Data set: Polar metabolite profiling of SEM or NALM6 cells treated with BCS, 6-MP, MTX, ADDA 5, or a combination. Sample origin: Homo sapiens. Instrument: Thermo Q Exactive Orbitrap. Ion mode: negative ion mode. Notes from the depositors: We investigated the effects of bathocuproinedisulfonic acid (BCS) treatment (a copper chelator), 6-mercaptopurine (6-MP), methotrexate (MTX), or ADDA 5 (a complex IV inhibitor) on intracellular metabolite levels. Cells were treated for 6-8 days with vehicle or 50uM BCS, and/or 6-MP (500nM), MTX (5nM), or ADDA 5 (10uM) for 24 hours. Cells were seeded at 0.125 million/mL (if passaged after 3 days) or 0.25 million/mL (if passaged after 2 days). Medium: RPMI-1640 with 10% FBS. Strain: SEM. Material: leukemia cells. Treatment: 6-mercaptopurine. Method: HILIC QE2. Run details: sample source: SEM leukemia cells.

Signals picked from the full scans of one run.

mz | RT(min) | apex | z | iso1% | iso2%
75.009 | 9.94 | 1.8e7 | 1 | 2 | 1
171.008 | 9.94 | 6.3e6 | 1 | 4 | -
197.988 | 9.97 | 3.7e7 | 1 | 7 | 5
475.067 | 9.99 | 7.2e6 | 1 | 19 | -
431.077 | 9.99 | 9.7e6 | - | - | -
426.023 | 10.08 | 2.5e6 | - | - | -
94.981 | 10.09 | 2.7e6 | - | - | -
164.058 | 10.11 | 1.6e7 | - | - | -
83.014 | 10.16 | 3.6e6 | - | - | -
71.014 | 10.16 | 2.6e6 | - | - | -
606.075 | 10.18 | 1.0e7 | 1 | 21 | 7
87.009 | 10.19 | 5.0e7 | - | - | -
117.021 | 10.19 | 3.1e6 | - | - | -
130.024 | 10.21 | 4.8e6 | - | - | -
277.944 | 10.23 | 1.0e7 | 1 | 8 | 10
85.030 | 10.26 | 9.6e6 | - | - | -
89.024 | 10.26 | 2.6e6 | - | - | -
147.031 | 10.28 | 1.2e8 | 1 | 6 | 1
191.021 | 10.28 | 1.1e8 | 1 | 7 | 1
129.021 | 10.28 | 9.1e7 | 1 | 6 | 1
209.031 | 10.28 | 3.3e7 | 1 | 7 | 2
401.058 | 10.28 | 1.5e7 | 1 | 14 | 3
419.068 | 10.28 | 1.1e7 | 1 | 14 | -
101.025 | 10.28 | 1.1e7 | 1 | 5 | -
383.047 | 10.28 | 9.7e6 | 1 | 14 | -
83.014 | 10.28 | 5.6e6 | 1 | 4 | -
426.058 | 10.28 | 3.8e6 | - | - | -
117.021 | 10.28 | 3.4e6 | - | - | -
391.033 | 10.30 | 1.0e7 | 1 | 16 | -
409.044 | 10.31 | 2.2e7 | 1 | 15 | 4
111.010 | 10.31 | 1.9e7 | - | - | -
165.042 | 10.31 | 1.7e7 | 1 | 6 | 2
427.054 | 10.31 | 1.5e7 | 1 | 13 | 5
99.009 | 10.31 | 1.3e7 | 1 | 5 | -
426.955 | 10.31 | 7.9e6 | 1 | 17 | 1
408.047 | 10.31 | 5.8e6 | - | - | -
390.037 | 10.31 | 2.7e6 | - | - | -
105.020 | 10.33 | 2.5e6 | - | - | -
75.009 | 10.38 | 1.1e7 | - | - | -
75.009 | 10.43 | 2.9e7 | - | - | -
407.028 | 10.45 | 8.1e6 | 1 | 17 | -
425.039 | 10.45 | 7.9e6 | 1 | 12 | -
163.026 | 10.50 | 3.6e7 | 1 | 6 | 1
75.009 | 10.50 | 3.1e7 | - | - | -
207.015 | 10.50 | 2.9e7 | 1 | 7 | 2
105.020 | 10.50 | 1.5e7 | - | - | -
423.023 | 10.53 | 1.4e7 | 1 | 13 | -
415.037 | 10.53 | 4.0e6 | 1 | 15 | 2
422.027 | 10.53 | 3.8e6 | - | - | -
245.972 | 10.58 | 4.2e6 | 1 | 8 | 4
94.981 | 10.65 | 2.7e6 | - | - | -
75.009 | 10.75 | 7.6e6 | - | - | -
393.013 | 10.75 | 5.2e6 | - | - | -
179.057 | 10.77 | 1.7e7 | 1 | 6 | 1
395.028 | 10.77 | 2.5e6 | 1 | 13 | 4
133.016 | 10.80 | 9.8e6 | 1 | 4 | 1
363.002 | 10.80 | 3.4e6 | 1 | 12 | 4
177.005 | 10.80 | 2.7e6 | 1 | 6 | -
273.073 | 10.85 | 4.2e6 | 1 | 12 | 2
306.986 | 10.92 | 2.5e6 | 1 | 12 | -
175.026 | 10.92 | 1.0e8 | 1 | 7 | 1
394.966 | 10.92 | 1.3e7 | 1 | 15 | 8
115.005 | 10.92 | 4.4e6 | - | - | -
173.010 | 10.92 | 3.5e6 | 1 | 6 | -
257.982 | 10.92 | 3.4e6 | 1 | 13 | 13
365.084 | 11.02 | 3.2e6 | 1 | 15 | 4
136.034 | 11.07 | 1.5e7 | - | - | -
423.023 | 11.09 | 8.8e7 | 1 | 14 | 4
207.015 | 11.09 | 5.5e7 | 1 | 7 | 2
422.027 | 11.09 | 2.2e7 | - | - | -
505.989 | 11.09 | 1.6e7 | 1 | 11 | -
565.049 | 11.09 | 6.2e6 | 1 | 17 | 5
75.009 | 11.09 | 5.6e6 | - | - | -
263.475 | 11.11 | 3.6e6 | - | - | -
135.031 | 11.12 | 3.2e8 | 1 | 5 | 1
527.958 | 11.14 | 4.4e6 | 1 | 24 | 14
129.021 | 11.14 | 2.9e6 | - | - | -
456.993 | 11.16 | 2.7e6 | 1 | 17 | -
94.981 | 11.36 | 2.8e6 | - | - | -
422.039 | 11.51 | 3.3e6 | - | - | -
335.007 | 11.56 | 4.9e6 | 1 | 11 | 3
145.016 | 11.56 | 3.9e6 | 1 | 6 | -
119.000 | 11.59 | 1.1e7 | 1 | 3 | 1
128.000 | 11.59 | 2.7e6 | - | - | -
94.981 | 11.69 | 2.7e6 | - | - | -
425.039 | 11.73 | 8.4e6 | 1 | 14 | -
88.988 | 11.76 | 4.5e6 | - | - | -
427.054 | 11.79 | 1.1e7 | 1 | 13 | 4
426.058 | 11.79 | 2.7e6 | - | - | -
165.042 | 11.81 | 7.2e7 | 1 | 6 | 1
209.031 | 11.81 | 2.7e7 | 1 | 7 | -
307.012 | 11.86 | 1.0e7 | 1 | 9 | 2
306.015 | 11.86 | 2.6e6 | - | - | -
88.988 | 11.89 | 6.6e7 | 1 | 2 | 1
220.940 | 11.89 | 1.2e7 | 1 | 4 | -
148.956 | 11.96 | 7.4e6 | 1 | 2 | 3
298.917 | 11.96 | 5.7e6 | - | - | -
88.988 | 12.06 | 3.9e7 | - | - | -
205.000 | 12.11 | 6.4e6 | 1 | 7 | 2
96.960 | 12.16 | 4.0e6 | - | - | -
482.962 | 12.21 | 7.3e6 | 1 | 11 | -
154.016 | 12.28 | 1.1e7 | 1 | 7 | -
191.021 | 12.38 | 4.8e6 | 1 | 7 | 1
207.015 | 12.43 | 3.3e6 | 1 | 7 | -
94.981 | 12.54 | 2.7e6 | - | - | -
124.000 | 12.61 | 6.7e6 | - | - | -
94.981 | 12.64 | 2.6e6 | - | - | -
197.988 | 12.74 | 2.3e8 | 1 | 8 | 4
152.990 | 12.74 | 4.7e6 | 1 | 14 | 12
122.993 | 12.74 | 3.0e6 | - | - | -
153.998 | 12.76 | 8.2e7 | 1 | 7 | 4
124.000 | 12.76 | 1.2e7 | 1 | 6 | 4
106.997 | 12.76 | 6.7e6 | 1 | 9 | 6
116.984 | 12.79 | 3.5e6 | - | - | -
213.982 | 12.84 | 4.5e6 | 1 | 9 | 5
94.981 | 12.89 | 2.6e6 | - | - | -
116.984 | 13.11 | 1.8e7 | 1 | 4 | -
361.042 | 13.24 | 4.5e6 | 1 | 15 | 3
189.005 | 13.42 | 8.9e6 | 1 | 7 | 1
347.026 | 13.51 | 5.0e6 | 1 | 14 | 3
198.005 | 13.65 | 4.8e6 | 1 | 8 | 1
127.005 | 13.78 | 4.0e6 | 1 | 5 | 1
320.063 | 13.98 | 9.0e6 | 1 | 13 | 2
302.052 | 13.98 | 7.3e6 | 1 | 12 | 2
289.020 | 14.13 | 5.2e6 | 1 | 11 | -
173.106 | 14.72 | 2.9e6 | 1 | 7 | -
410.960 | 15.87 | 1.5e7 | 1 | 17 | -
100.986 | 18.53 | 3.9e6 | - | - | -
100.986 | 18.63 | 5.1e6 | - | - | -
401.871 | 18.70 | 3.5e6 | - | - | -
334.897 | 18.73 | 6.7e7 | - | - | -
294.904 | 18.73 | 5.5e7 | 1 | 4 | -
440.861 | 18.73 | 3.0e7 | 1 | 5 | 3
612.799 | 18.73 | 1.6e7 | 1 | 8 | 4
100.986 | 18.73 | 6.2e6 | - | - | -
665.781 | 18.73 | 4.0e6 | 1 | 11 | -
140.980 | 18.73 | 2.8e6 | - | - | -
506.832 | 18.75 | 1.8e7 | 1 | 6 | -
559.816 | 18.75 | 4.0e6 | - | - | -
632.795 | 18.75 | 3.7e6 | 1 | 13 | -
145.985 | 18.75 | 3.4e6 | - | - | -
685.779 | 18.75 | 3.2e6 | - | - | -
738.760 | 18.75 | 2.9e6 | 1 | 15 | -
314.900 | 18.75 | 2.8e6 | 1 | 6 | -
824.729 | 18.78 | 1.1e7 | 1 | 11 | 5
718.764 | 18.78 | 6.8e6 | 1 | 9 | 3
546.825 | 18.79 | 1.1e7 | - | - | -
188.940 | 18.80 | 3.6e7 | 1 | 3 | 2
367.883 | 18.80 | 2.1e7 | 1 | 6 | -
204.971 | 18.80 | 3.1e6 | - | - | -
270.942 | 18.80 | 2.7e6 | 1 | 6 | -
771.747 | 18.80 | 2.7e6 | 1 | 15 | -
162.961 | 18.82 | 1.2e8 | - | - | -
228.932 | 18.82 | 1.1e8 | 1 | 3 | -
400.868 | 18.82 | 7.2e7 | - | - | -
122.969 | 18.82 | 3.9e7 | 1 | 1 | -
268.924 | 18.82 | 3.8e7 | - | - | -
347.886 | 18.82 | 2.3e7 | - | - | -
166.959 | 18.82 | 5.5e6 | - | - | -
930.693 | 18.82 | 5.4e6 | - | - | -
202.954 | 18.82 | 3.5e6 | - | - | -
579.812 | 18.82 | 2.5e6 | - | - | -
100.986 | 18.85 | 5.6e6 | - | - | -
244.906 | 19.34 | 2.7e6 | 1 | 2 | 7
204.914 | 19.36 | 3.4e6 | 1 | 2 | 7
138.943 | 19.41 | 2.9e6 | - | - | -
220.888 | 19.54 | 4.7e6 | 1 | 2 | 14
236.862 | 19.59 | 3.7e6 | 1 | 2 | 22
116.961 | 19.62 | 5.0e6 | - | - | -
